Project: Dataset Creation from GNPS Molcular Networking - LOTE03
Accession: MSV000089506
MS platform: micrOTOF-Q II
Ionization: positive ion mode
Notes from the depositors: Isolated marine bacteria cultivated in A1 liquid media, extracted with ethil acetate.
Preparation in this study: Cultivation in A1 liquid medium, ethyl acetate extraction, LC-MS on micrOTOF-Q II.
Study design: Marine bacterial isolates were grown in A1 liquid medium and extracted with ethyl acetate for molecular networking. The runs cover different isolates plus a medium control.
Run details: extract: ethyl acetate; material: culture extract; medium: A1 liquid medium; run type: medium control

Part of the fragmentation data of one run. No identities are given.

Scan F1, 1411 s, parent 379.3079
{"peaks": [[377.242, 100], [364.303, 15], [363.212, 19], [362.205, 18], [348.252, 17], [347.239, 20], [345.225, 32], [338.282, 23], [334.236, 14], [329.249, 13], [321.137, 15], [315.185, 30], [269.135, 14], [118.060, 21]]}

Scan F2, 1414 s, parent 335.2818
{"peaks": [[333.186, 6], [319.171, 8], [318.221, 6], [306.218, 35], [302.224, 3], [292.191, 21], [291.188, 100], [280.270, 8], [277.120, 4], [263.165, 13], [179.064, 4], [142.078, 3], [133.086, 9], [107.076, 4]]}

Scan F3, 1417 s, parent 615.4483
{"peaks": [[615.448, 100], [613.418, 6], [613.284, 5], [379.211, 8], [378.213, 24], [377.211, 72], [345.229, 7], [335.215, 6], [322.153, 6], [321.148, 13], [319.219, 15], [318.217, 51], [317.212, 53], [306.115, 7]]}

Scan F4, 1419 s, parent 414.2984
{"peaks": [[412.392, 100], [412.288, 41], [399.225, 27], [398.243, 29], [396.262, 31], [381.324, 22], [378.250, 24], [363.285, 35], [361.201, 23], [351.190, 26], [331.199, 23], [321.260, 23], [298.269, 66], [277.199, 20]]}

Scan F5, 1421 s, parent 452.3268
{"peaks": [[450.361, 15], [435.341, 6], [432.341, 7], [415.272, 5], [399.137, 5], [393.186, 6], [340.190, 6], [339.195, 15], [318.213, 13], [317.200, 100], [295.234, 6], [274.186, 5], [273.168, 9], [111.045, 10]]}

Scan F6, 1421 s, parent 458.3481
{"peaks": [[441.337, 15], [440.339, 13], [404.236, 11], [403.247, 36], [402.245, 17], [401.260, 34], [388.217, 9], [376.212, 9], [371.215, 8], [331.181, 11], [322.216, 22], [317.212, 8], [271.246, 9], [270.243, 100]]}

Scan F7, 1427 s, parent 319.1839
{"peaks": [[319.185, 100], [317.200, 12], [304.151, 2], [303.214, 2], [301.226, 1], [289.139, 6], [288.120, 2], [287.135, 2], [277.231, 2], [275.135, 2], [274.109, 7], [261.106, 1], [104.044, 2], [91.050, 2]]}

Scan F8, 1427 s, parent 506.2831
{"peaks": [[506.285, 100], [476.240, 10], [451.223, 18], [450.224, 55], [448.220, 11], [435.207, 17], [420.175, 17], [362.225, 8], [361.226, 15], [330.173, 9], [320.188, 7], [319.182, 23], [303.143, 8], [118.066, 7]]}

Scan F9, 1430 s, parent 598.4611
{"peaks": [[596.340, 59], [595.389, 28], [582.478, 26], [581.431, 100], [547.340, 50], [541.242, 30], [512.234, 26], [493.233, 26], [443.290, 43], [353.231, 26], [317.201, 34], [303.169, 25], [301.133, 33], [295.212, 36]]}

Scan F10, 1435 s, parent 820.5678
{"peaks": [[820.576, 71], [546.351, 45], [481.300, 41], [434.170, 41], [419.817, 51], [419.260, 47], [414.303, 56], [397.288, 48], [395.350, 50], [394.322, 100], [363.244, 52], [335.189, 40], [109.099, 89], [105.061, 45]]}

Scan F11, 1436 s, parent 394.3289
{"peaks": [[394.333, 100], [392.330, 9], [379.274, 2], [377.225, 2], [376.276, 3], [359.037, 4], [351.247, 3], [345.199, 2], [337.182, 2], [329.895, 2], [305.174, 3], [267.172, 2], [105.077, 2], [101.056, 2]]}

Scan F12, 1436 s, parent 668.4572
{"peaks": [[666.415, 100], [665.407, 35], [586.342, 34], [551.491, 46], [443.290, 28], [397.250, 55], [377.261, 43], [375.247, 30], [371.219, 31], [346.120, 34], [345.124, 71], [339.192, 39], [317.203, 57], [295.207, 36]]}

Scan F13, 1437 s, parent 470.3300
{"peaks": [[470.333, 82], [468.430, 8], [468.285, 4], [453.321, 4], [452.321, 12], [435.330, 4], [434.316, 7], [97.046, 5], [96.042, 100]]}

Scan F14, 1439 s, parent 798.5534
{"peaks": [[781.535, 30], [508.299, 30], [506.316, 54], [505.264, 47], [504.320, 100], [503.240, 27], [443.289, 28], [397.263, 28], [295.237, 30], [293.279, 54], [284.195, 36], [277.205, 28], [109.105, 38], [95.079, 29]]}

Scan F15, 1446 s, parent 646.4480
{"peaks": [[644.412, 40], [643.413, 25], [393.302, 27], [353.227, 30], [352.249, 49], [351.251, 98], [350.232, 30], [349.235, 91], [347.168, 37], [322.280, 52], [321.269, 26], [320.259, 100], [317.219, 37], [289.265, 22]]}

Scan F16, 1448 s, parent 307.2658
{"peaks": [[305.206, 11], [293.175, 100], [291.270, 12], [289.221, 12], [286.165, 6], [123.121, 7], [117.067, 7], [113.068, 8], [109.093, 8], [105.074, 15], [99.043, 13], [95.084, 12], [93.073, 6], [91.049, 7]]}

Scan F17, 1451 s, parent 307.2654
{"peaks": [[305.202, 95], [294.164, 33], [292.207, 29], [290.199, 36], [278.140, 33], [275.161, 40], [271.215, 56], [265.169, 31], [263.241, 28], [113.065, 37], [111.084, 51], [109.120, 28], [105.079, 100], [99.027, 29]]}

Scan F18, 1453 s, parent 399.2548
{"peaks": [[399.257, 24], [397.410, 12], [397.245, 4], [381.322, 10], [352.357, 7], [339.092, 4], [311.290, 7], [300.164, 15], [299.166, 100], [277.220, 3], [271.160, 9], [124.081, 5], [108.047, 3], [98.982, 13]]}

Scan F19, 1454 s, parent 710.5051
{"peaks": [[708.477, 51], [696.443, 41], [693.498, 37], [692.993, 42], [469.385, 31], [421.232, 81], [399.250, 100], [366.144, 31], [365.138, 32], [337.309, 63], [295.691, 56], [275.274, 31], [109.102, 47], [95.081, 54]]}

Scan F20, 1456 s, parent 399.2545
{"peaks": [[397.390, 4], [381.317, 6], [300.168, 14], [299.165, 100], [101.096, 5], [98.983, 19]]}

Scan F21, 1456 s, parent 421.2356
{"peaks": [[421.238, 100], [419.274, 2], [405.229, 1], [404.251, 1], [403.229, 1], [401.240, 1], [391.209, 1], [390.213, 1], [365.311, 1], [329.144, 1], [322.149, 3], [321.142, 22], [306.157, 1], [118.060, 1]]}

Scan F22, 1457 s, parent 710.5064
{"peaks": [[693.484, 3], [692.985, 3], [421.239, 13], [419.255, 5], [401.256, 5], [400.256, 25], [399.255, 100], [299.169, 5]]}

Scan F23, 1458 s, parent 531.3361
{"peaks": [[531.338, 64], [529.347, 33], [528.328, 28], [516.358, 47], [515.361, 100], [498.360, 21], [477.336, 35], [404.229, 33], [403.239, 62], [387.225, 19], [321.253, 31], [317.204, 18], [277.217, 46], [136.067, 20]]}

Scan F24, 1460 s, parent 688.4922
{"peaks": [[688.496, 46], [397.264, 42], [396.235, 43], [395.238, 64], [393.261, 65], [392.314, 100], [381.349, 50], [337.311, 68], [317.214, 91], [309.188, 41], [275.271, 64], [133.086, 56], [109.102, 42], [95.082, 39]]}

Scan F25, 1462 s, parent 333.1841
{"peaks": [[333.181, 100], [331.209, 62], [318.210, 35], [317.251, 29], [316.182, 42], [315.224, 34], [303.107, 49], [256.237, 29], [250.102, 36], [131.109, 27], [115.085, 38], [109.096, 28], [107.084, 32], [92.056, 41]]}

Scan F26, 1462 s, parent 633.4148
{"peaks": [[633.418, 6], [631.408, 3], [342.201, 5], [341.201, 4], [340.195, 20], [339.192, 100], [337.224, 4], [336.230, 6], [318.212, 4], [317.208, 24]]}

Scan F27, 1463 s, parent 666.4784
{"peaks": [[664.469, 82], [469.395, 57], [381.348, 51], [375.248, 37], [373.224, 71], [337.306, 88], [317.204, 100], [307.261, 97], [295.688, 65], [283.162, 37], [275.279, 90], [274.179, 40], [109.103, 71], [95.084, 57]]}

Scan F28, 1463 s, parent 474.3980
{"peaks": [[474.403, 21], [472.367, 15], [457.398, 10], [456.387, 28], [440.396, 3], [439.378, 33], [438.377, 100], [423.349, 4], [421.302, 3], [413.296, 6], [300.020, 6], [109.097, 4], [107.082, 6], [100.075, 5]]}

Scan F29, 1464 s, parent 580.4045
{"peaks": [[578.339, 46], [565.455, 24], [564.358, 21], [549.283, 21], [462.225, 20], [422.204, 22], [354.275, 30], [317.205, 100], [316.173, 21], [295.207, 30], [283.191, 25], [277.219, 22], [265.253, 31], [105.062, 20]]}

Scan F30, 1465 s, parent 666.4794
{"peaks": [[664.465, 48], [652.415, 36], [649.455, 32], [381.339, 67], [353.217, 65], [337.307, 78], [317.217, 100], [309.188, 48], [307.268, 45], [293.291, 43], [275.271, 60], [133.089, 64], [109.101, 61], [95.084, 61]]}

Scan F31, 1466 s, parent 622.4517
{"peaks": [[620.371, 61], [605.417, 40], [604.400, 30], [603.417, 87], [491.285, 26], [386.239, 30], [337.310, 35], [331.213, 29], [321.246, 37], [319.220, 28], [317.208, 100], [310.178, 42], [307.267, 42], [95.081, 33]]}

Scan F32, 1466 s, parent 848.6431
{"peaks": [[848.647, 100], [833.584, 36], [832.594, 94], [556.326, 52], [555.346, 38], [415.175, 24], [384.213, 22], [377.274, 32], [375.237, 28], [349.258, 39], [348.251, 28], [344.141, 28], [319.178, 22], [291.236, 38]]}

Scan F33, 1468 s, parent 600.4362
{"peaks": [[598.484, 62], [529.319, 51], [514.275, 42], [503.283, 41], [398.259, 45], [337.308, 41], [331.234, 62], [321.223, 59], [317.202, 100], [316.191, 43], [309.204, 78], [305.190, 60], [293.283, 63], [95.086, 90]]}

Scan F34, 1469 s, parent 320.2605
{"peaks": [[318.221, 77], [305.277, 80], [303.174, 76], [301.253, 72], [289.132, 57], [288.120, 100], [277.214, 81], [276.217, 52], [275.138, 64], [274.105, 64], [262.116, 52], [257.238, 48], [146.103, 52], [119.077, 46]]}

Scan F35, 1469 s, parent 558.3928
{"peaks": [[556.368, 76], [556.258, 68], [538.267, 51], [441.348, 69], [424.336, 70], [423.346, 90], [395.328, 59], [373.182, 49], [345.210, 63], [331.211, 85], [309.194, 69], [303.148, 100], [298.276, 63], [293.200, 49]]}

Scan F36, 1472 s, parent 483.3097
{"peaks": [[481.438, 89], [481.288, 58], [466.324, 50], [465.298, 100], [430.288, 53], [429.292, 48], [415.294, 52], [389.253, 40], [367.233, 41], [356.261, 49], [355.252, 78], [349.227, 80], [321.176, 53], [109.026, 78]]}

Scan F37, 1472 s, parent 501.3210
{"peaks": [[501.320, 67], [499.399, 25], [499.310, 25], [465.312, 77], [447.294, 29], [446.205, 31], [439.211, 21], [418.346, 26], [357.271, 39], [356.263, 32], [355.264, 100], [119.090, 21], [109.026, 21], [105.072, 19]]}

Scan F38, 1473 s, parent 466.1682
{"peaks": [[464.411, 7], [450.264, 3], [449.269, 3], [433.277, 3], [409.127, 3], [408.130, 7], [344.141, 3], [343.130, 14], [317.202, 5], [305.096, 8], [304.108, 15], [303.099, 100], [281.154, 6], [95.082, 3]]}

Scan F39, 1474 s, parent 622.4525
{"peaks": [[441.279, 48], [397.249, 73], [381.346, 71], [371.228, 49], [353.218, 79], [337.307, 61], [309.188, 98], [307.270, 55], [293.281, 48], [275.272, 55], [265.166, 66], [133.085, 59], [109.100, 100], [95.082, 95]]}

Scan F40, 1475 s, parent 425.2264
{"peaks": [[423.318, 25], [409.341, 13], [346.237, 24], [345.230, 100], [332.221, 15], [331.215, 86], [315.189, 12], [275.158, 10], [174.132, 17], [144.086, 11], [132.084, 44], [118.070, 36], [107.086, 10], [106.064, 27]]}

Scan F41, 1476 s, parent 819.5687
{"peaks": [[804.505, 40], [790.410, 42], [528.278, 37], [524.342, 49], [523.321, 83], [426.230, 44], [423.301, 37], [397.268, 46], [389.281, 38], [364.205, 47], [353.295, 56], [309.282, 48], [282.183, 40], [109.101, 100]]}

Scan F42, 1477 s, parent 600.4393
{"peaks": [[598.458, 100], [597.451, 99], [591.378, 36], [547.334, 37], [542.398, 55], [541.391, 40], [465.262, 42], [397.241, 47], [381.347, 44], [345.216, 38], [337.306, 50], [275.268, 54], [109.101, 96], [95.082, 94]]}

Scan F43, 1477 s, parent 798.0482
{"peaks": [[506.114, 81], [503.251, 100], [441.272, 68], [399.288, 63], [354.322, 58], [353.294, 92], [319.283, 59], [319.183, 98], [317.213, 98], [309.283, 71], [295.215, 62], [266.259, 57], [266.107, 69], [133.092, 85]]}

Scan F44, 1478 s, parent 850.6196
{"peaks": [[835.504, 60], [529.307, 51], [523.288, 53], [495.367, 54], [494.233, 60], [490.266, 51], [482.311, 50], [475.207, 50], [378.193, 50], [347.261, 100], [339.182, 75], [319.161, 59], [317.252, 60], [303.174, 50]]}

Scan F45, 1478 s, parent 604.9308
{"peaks": [[603.404, 100], [603.312, 93], [587.343, 57], [547.286, 59], [394.199, 50], [377.194, 46], [321.264, 39], [320.246, 72], [317.205, 66], [307.207, 56], [305.174, 40], [303.155, 39], [109.094, 47], [95.083, 58]]}

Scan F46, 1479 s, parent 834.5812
{"peaks": [[819.542, 75], [818.575, 87], [790.305, 80], [649.370, 82], [627.399, 97], [615.285, 93], [557.406, 74], [540.255, 78], [538.317, 71], [511.345, 100], [479.339, 89], [377.246, 75], [317.184, 71], [285.230, 72]]}

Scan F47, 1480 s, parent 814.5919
{"peaks": [[798.572, 44], [780.561, 24], [762.549, 49], [761.539, 38], [745.529, 25], [744.529, 57], [743.527, 52], [371.257, 25], [356.263, 49], [355.266, 82], [354.254, 62], [353.251, 100], [336.247, 45], [335.237, 37]]}

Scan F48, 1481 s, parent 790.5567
{"peaks": [[790.566, 100], [774.540, 19], [773.534, 18], [604.540, 10], [603.535, 24], [588.302, 4], [499.341, 3], [415.340, 3], [395.098, 3], [391.303, 3], [359.281, 7], [317.211, 8], [311.215, 3], [300.148, 3]]}

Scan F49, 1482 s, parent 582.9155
{"peaks": [[581.337, 42], [580.496, 100], [580.307, 20], [566.434, 15], [565.428, 13], [527.273, 13], [449.369, 34], [395.131, 17], [381.339, 13], [364.146, 13], [363.255, 12], [363.142, 33], [323.299, 27], [109.106, 27]]}

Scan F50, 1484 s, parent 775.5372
{"peaks": [[603.565, 31], [485.408, 28], [483.219, 28], [450.387, 24], [449.371, 100], [441.362, 37], [398.332, 24], [397.323, 42], [354.324, 26], [353.295, 41], [324.314, 43], [309.263, 63], [265.258, 73], [109.100, 50]]}

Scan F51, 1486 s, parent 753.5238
{"peaks": [[751.476, 100], [750.514, 26], [746.018, 28], [458.317, 22], [457.326, 56], [397.306, 38], [353.303, 51], [319.204, 22], [317.220, 48], [309.743, 26], [309.276, 86], [287.213, 19], [274.183, 23], [265.248, 57]]}

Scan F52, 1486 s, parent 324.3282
{"peaks": [[322.201, 100], [308.335, 25], [307.188, 31], [305.194, 25], [304.204, 49], [296.230, 24], [292.175, 26], [289.177, 20], [282.315, 26], [269.175, 21], [135.046, 24], [117.075, 25], [105.089, 20], [95.085, 25]]}

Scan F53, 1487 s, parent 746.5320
{"peaks": [[746.532, 100], [744.552, 14], [730.509, 10], [729.508, 29], [451.369, 3], [450.375, 13], [449.374, 38], [391.363, 4], [384.212, 3], [359.277, 4], [331.266, 3], [317.212, 3], [315.242, 4], [309.186, 3]]}

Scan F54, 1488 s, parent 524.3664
{"peaks": [[524.364, 100], [522.339, 64], [492.284, 42], [351.108, 47], [336.278, 40], [335.263, 39], [317.218, 49], [310.190, 39], [291.243, 71], [281.110, 59], [272.210, 85], [271.151, 43], [121.065, 85], [107.099, 59]]}

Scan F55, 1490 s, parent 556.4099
{"peaks": [[556.409, 84], [554.322, 56], [547.344, 70], [503.303, 67], [397.250, 74], [371.235, 97], [355.274, 56], [353.214, 57], [309.196, 77], [275.266, 82], [133.091, 79], [109.105, 76], [97.097, 68], [95.084, 100]]}

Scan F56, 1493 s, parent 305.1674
{"peaks": [[303.173, 28], [291.178, 30], [290.146, 100], [289.131, 89], [276.112, 48], [275.118, 95], [274.103, 46], [273.101, 25], [271.124, 23], [260.112, 25], [257.235, 25], [257.092, 42], [136.065, 22], [115.055, 27]]}

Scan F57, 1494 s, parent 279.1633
{"peaks": [[150.031, 10], [149.029, 100], [122.036, 5], [121.032, 64], [93.031, 4]]}

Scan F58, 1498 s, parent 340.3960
{"peaks": [[340.396, 100], [338.378, 1], [302.148, 2], [301.145, 16]]}

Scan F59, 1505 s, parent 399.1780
{"peaks": [[397.457, 69], [397.365, 100], [397.245, 48], [396.360, 32], [382.286, 29], [372.269, 52], [353.282, 46], [352.158, 28], [340.296, 34], [315.133, 35], [299.139, 31], [295.220, 29], [283.227, 28], [105.072, 39]]}

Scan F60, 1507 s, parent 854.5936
{"peaks": [[854.595, 90], [839.588, 25], [838.560, 100], [837.546, 17], [526.229, 9], [497.268, 9], [399.290, 12], [335.258, 10], [317.224, 10], [309.185, 16], [292.244, 12], [291.230, 26], [131.080, 9], [121.066, 9]]}

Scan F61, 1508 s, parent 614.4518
{"peaks": [[614.456, 100], [598.433, 31], [597.428, 83], [415.267, 11], [403.310, 11], [359.273, 17], [359.144, 8], [343.131, 11], [338.372, 9], [320.228, 13], [319.225, 70], [318.215, 28], [317.213, 86], [293.204, 9]]}

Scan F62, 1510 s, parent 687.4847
{"peaks": [[685.476, 25], [671.482, 15], [653.474, 12], [503.359, 13], [397.316, 20], [393.270, 12], [353.310, 31], [331.218, 13], [310.284, 14], [309.275, 47], [293.202, 12], [266.240, 15], [265.254, 100], [133.093, 14]]}

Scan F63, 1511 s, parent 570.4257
{"peaks": [[570.424, 70], [568.303, 7], [555.401, 9], [554.397, 32], [553.596, 7], [553.401, 100], [359.283, 24], [319.213, 11], [315.246, 11], [301.144, 11], [279.159, 66], [271.219, 10], [227.197, 8], [149.029, 48]]}

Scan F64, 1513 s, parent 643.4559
{"peaks": [[627.465, 32], [459.283, 72], [397.321, 62], [353.304, 83], [349.238, 25], [343.136, 26], [339.762, 28], [319.233, 24], [310.273, 26], [309.279, 76], [266.262, 26], [265.250, 100], [133.085, 62], [109.102, 56]]}

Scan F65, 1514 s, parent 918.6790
{"peaks": [[905.557, 31], [904.556, 37], [886.608, 38], [885.663, 81], [884.654, 50], [643.327, 23], [623.461, 21], [520.332, 32], [463.247, 24], [462.278, 100], [442.270, 24], [337.254, 65], [134.090, 20], [95.085, 76]]}

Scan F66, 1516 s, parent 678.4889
{"peaks": [[678.488, 100], [664.459, 2], [663.458, 8], [662.461, 18], [661.454, 49], [617.421, 3], [536.314, 4], [535.327, 7], [383.220, 3], [335.266, 5], [309.197, 2], [291.228, 9], [273.220, 2], [133.090, 3]]}

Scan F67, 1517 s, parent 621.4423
{"peaks": [[591.366, 18], [547.349, 15], [459.353, 18], [397.316, 45], [354.311, 28], [353.300, 59], [343.141, 28], [327.204, 15], [323.255, 26], [309.275, 100], [301.145, 16], [266.255, 17], [265.254, 67], [109.101, 39]]}

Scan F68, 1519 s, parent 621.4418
{"peaks": [[619.416, 27], [591.365, 20], [441.362, 22], [397.324, 41], [353.303, 56], [327.193, 18], [323.261, 57], [319.226, 76], [310.280, 18], [309.281, 100], [301.137, 17], [265.249, 74], [133.088, 31], [109.106, 33]]}

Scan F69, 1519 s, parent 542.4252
{"peaks": [[529.364, 15], [527.407, 7], [526.406, 39], [525.402, 100], [437.367, 7], [403.225, 12], [372.235, 7], [371.232, 48], [327.205, 11], [288.266, 7], [287.255, 23], [283.182, 6], [265.169, 6], [133.086, 9]]}

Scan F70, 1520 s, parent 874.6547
{"peaks": [[841.608, 100], [840.864, 16], [840.625, 90], [839.598, 18], [546.169, 17], [473.270, 18], [472.291, 17], [471.310, 20], [429.274, 18], [381.332, 17], [304.083, 15], [290.213, 15], [109.098, 49], [95.086, 24]]}

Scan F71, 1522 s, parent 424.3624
{"peaks": [[422.381, 4], [373.298, 4], [372.301, 27], [371.299, 100], [339.275, 10], [331.226, 3], [321.257, 4], [239.146, 7], [133.086, 11], [107.084, 5], [105.073, 5]]}

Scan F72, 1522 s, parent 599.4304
{"peaks": [[583.455, 19], [581.424, 23], [452.267, 52], [415.272, 39], [397.322, 30], [353.303, 53], [321.230, 26], [320.228, 37], [319.226, 88], [309.276, 70], [302.147, 21], [301.145, 100], [265.254, 55], [109.105, 19]]}

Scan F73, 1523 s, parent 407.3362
{"peaks": [[405.413, 44], [405.269, 55], [392.188, 41], [390.152, 53], [388.361, 37], [378.195, 39], [373.200, 45], [371.294, 100], [309.305, 45], [299.160, 54], [289.192, 43], [282.133, 41], [110.068, 38], [109.983, 39]]}

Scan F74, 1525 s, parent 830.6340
{"peaks": [[830.624, 100], [797.596, 27], [796.602, 78], [795.599, 33], [429.285, 15], [427.247, 64], [425.340, 28], [424.339, 27], [408.341, 13], [407.328, 15], [390.313, 15], [389.303, 38], [372.304, 53], [371.299, 61]]}

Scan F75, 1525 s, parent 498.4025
{"peaks": [[483.386, 9], [482.384, 18], [481.381, 100], [437.350, 8], [419.259, 5], [393.315, 8], [359.213, 7], [331.282, 6], [328.196, 9], [327.201, 50], [287.259, 19], [283.176, 6], [133.085, 13], [124.073, 6]]}

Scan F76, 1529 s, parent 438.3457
{"peaks": [[436.409, 100], [436.250, 39], [421.312, 37], [420.270, 33], [385.231, 32], [382.203, 32], [360.214, 28], [345.210, 35], [301.137, 45], [297.218, 34], [285.151, 26], [270.241, 31], [109.095, 39], [95.085, 56]]}

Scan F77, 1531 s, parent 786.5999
{"peaks": [[786.595, 100], [770.190, 3], [753.571, 11], [752.575, 38], [751.560, 61], [504.311, 3], [503.316, 4], [425.376, 3], [423.308, 6], [381.347, 4], [353.211, 4], [309.180, 4], [109.104, 5], [95.087, 4]]}

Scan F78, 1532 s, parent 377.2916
{"peaks": [[375.252, 100], [363.312, 14], [361.227, 23], [323.186, 11], [321.161, 23], [314.149, 12], [306.240, 13], [305.158, 14], [304.192, 11], [291.153, 13], [290.183, 15], [287.161, 14], [272.129, 11], [105.076, 11]]}

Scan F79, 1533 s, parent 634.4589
{"peaks": [[634.459, 100], [619.438, 7], [618.435, 32], [617.433, 76], [573.404, 4], [492.292, 4], [491.290, 15], [335.259, 12], [317.247, 4], [309.192, 3], [292.236, 4], [291.233, 19], [133.089, 4], [121.067, 4]]}

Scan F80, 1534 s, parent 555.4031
{"peaks": [[553.346, 33], [547.337, 30], [539.413, 27], [397.338, 58], [371.232, 31], [353.308, 62], [353.229, 44], [343.128, 41], [309.270, 100], [301.143, 42], [265.251, 61], [141.135, 31], [133.086, 53], [109.106, 26]]}

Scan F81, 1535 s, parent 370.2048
{"peaks": [[368.404, 89], [368.284, 34], [353.244, 20], [351.307, 20], [350.382, 24], [324.324, 71], [317.258, 25], [268.094, 100], [149.025, 75], [121.035, 68], [110.057, 19], [109.097, 24], [107.088, 37], [105.069, 27]]}

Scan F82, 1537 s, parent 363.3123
{"peaks": [[361.231, 100], [349.290, 55], [347.247, 58], [347.140, 23], [335.124, 19], [331.169, 18], [319.213, 28], [317.175, 22], [305.170, 50], [290.142, 25], [289.087, 20], [275.121, 23], [133.077, 23], [118.067, 41]]}

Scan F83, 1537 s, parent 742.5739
{"peaks": [[742.574, 100], [740.442, 4], [709.542, 18], [708.535, 37], [707.806, 4], [707.536, 84], [469.384, 3], [459.291, 11], [423.315, 9], [397.242, 5], [381.341, 4], [347.244, 3], [309.198, 5], [109.098, 5]]}

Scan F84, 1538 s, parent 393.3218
{"peaks": [[391.341, 87], [377.325, 64], [376.246, 100], [367.156, 49], [360.193, 47], [353.153, 46], [347.219, 95], [343.185, 45], [313.223, 56], [303.173, 48], [280.085, 54], [274.134, 43], [145.096, 62], [118.062, 75]]}

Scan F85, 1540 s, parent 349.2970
{"peaks": [[347.186, 100], [337.291, 34], [333.278, 52], [332.165, 33], [331.199, 41], [330.247, 34], [305.674, 36], [290.184, 33], [289.141, 89], [281.250, 64], [262.056, 42], [123.045, 32], [108.101, 36], [95.089, 38]]}

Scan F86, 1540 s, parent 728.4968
{"peaks": [[726.491, 42], [720.009, 13], [614.340, 13], [539.489, 15], [538.489, 45], [537.486, 100], [431.297, 15], [423.305, 56], [347.260, 15], [301.160, 13], [274.184, 14], [133.082, 13], [109.103, 26], [95.080, 22]]}

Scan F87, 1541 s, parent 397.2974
{"peaks": [[395.327, 63], [395.189, 53], [379.300, 51], [378.247, 100], [363.269, 41], [356.200, 37], [350.290, 49], [341.214, 34], [322.195, 39], [311.295, 33], [288.117, 38], [267.068, 32], [142.112, 32], [105.029, 39]]}

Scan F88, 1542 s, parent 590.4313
{"peaks": [[590.431, 61], [575.413, 7], [574.408, 38], [573.406, 100], [529.380, 4], [448.270, 11], [447.264, 39], [359.210, 5], [335.258, 16], [317.249, 4], [292.239, 7], [291.232, 35], [273.222, 4], [133.092, 5]]}

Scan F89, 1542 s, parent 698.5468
{"peaks": [[698.539, 64], [696.476, 7], [665.516, 9], [664.513, 56], [663.510, 100], [423.309, 25], [415.256, 20], [381.339, 6], [371.218, 4], [337.316, 8], [327.201, 5], [309.182, 5], [133.091, 4], [95.086, 5]]}

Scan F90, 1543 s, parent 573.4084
{"peaks": [[573.407, 10], [571.414, 13], [570.439, 7], [519.279, 7], [369.285, 6], [335.260, 6], [301.156, 7], [297.233, 10], [296.073, 8], [291.226, 9], [280.154, 18], [279.160, 100], [149.028, 30], [121.030, 7]]}

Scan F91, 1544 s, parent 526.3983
{"peaks": [[524.369, 56], [523.322, 25], [510.193, 16], [508.398, 18], [507.395, 23], [495.254, 14], [361.237, 18], [339.086, 19], [329.202, 20], [327.207, 100], [319.229, 17], [305.156, 16], [301.149, 19], [133.078, 19]]}
